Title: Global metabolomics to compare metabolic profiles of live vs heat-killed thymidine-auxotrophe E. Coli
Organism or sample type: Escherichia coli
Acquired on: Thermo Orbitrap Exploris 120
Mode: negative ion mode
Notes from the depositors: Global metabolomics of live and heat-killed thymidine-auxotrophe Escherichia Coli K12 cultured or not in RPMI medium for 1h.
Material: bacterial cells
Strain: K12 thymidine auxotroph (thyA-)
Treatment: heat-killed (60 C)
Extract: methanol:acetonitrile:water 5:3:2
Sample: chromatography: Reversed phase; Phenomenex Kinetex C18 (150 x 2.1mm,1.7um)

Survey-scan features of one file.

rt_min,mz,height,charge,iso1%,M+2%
2.26,450.759,2.4e5,-,-,-
2.26,452.294,2.4e5,-,-,-
2.26,673.563,2.3e5,-,-,-
2.26,561.438,2.2e5,-,-,-
2.26,452.268,1.9e5,-,-,-
2.26,257.212,1.8e5,-,-,-
2.26,503.163,1.6e5,-,-,-
2.26,688.496,1.4e5,-,-,-
2.26,677.449,5.0e5,-,-,-
2.26,365.279,3.8e5,-,-,-
2.26,436.242,2.5e5,-,-,-
2.26,427.190,2.4e5,-,-,-
2.26,418.174,1.7e5,-,-,-
2.27,166.994,3.7e5,-,-,-
2.27,568.364,2.5e5,2,90,-
2.27,586.532,1.9e5,-,-,-
2.27,472.258,1.6e5,-,-,-
2.27,429.214,4.4e5,-,-,-
2.27,128.010,3.0e5,-,-,-
2.27,612.386,2.1e5,-,-,-
2.27,723.578,1.9e5,-,-,-
2.27,719.566,1.6e5,-,-,-
2.28,943.579,5.8e5,1,38,-
2.28,515.450,6.7e5,1,43,-
2.28,375.278,4.3e5,-,-,-
2.28,491.359,3.4e5,-,-,-
2.28,642.575,3.2e5,-,-,-
2.28,91.317,2.1e5,-,-,-
2.28,135.971,2.1e5,-,-,-
2.28,723.610,2.0e5,-,-,-
2.28,434.169,1.6e5,-,-,-
2.28,648.309,1.6e5,-,-,-
2.28,82.070,1.5e5,-,-,-
2.28,423.112,5.4e5,-,-,-
2.28,578.219,4.5e5,-,-,-
2.28,419.169,3.9e5,-,-,-
2.28,281.249,3.8e5,-,-,-
2.28,957.595,3.8e5,-,-,-
2.28,435.164,3.1e5,-,-,-
2.28,285.244,2.9e5,-,-,-
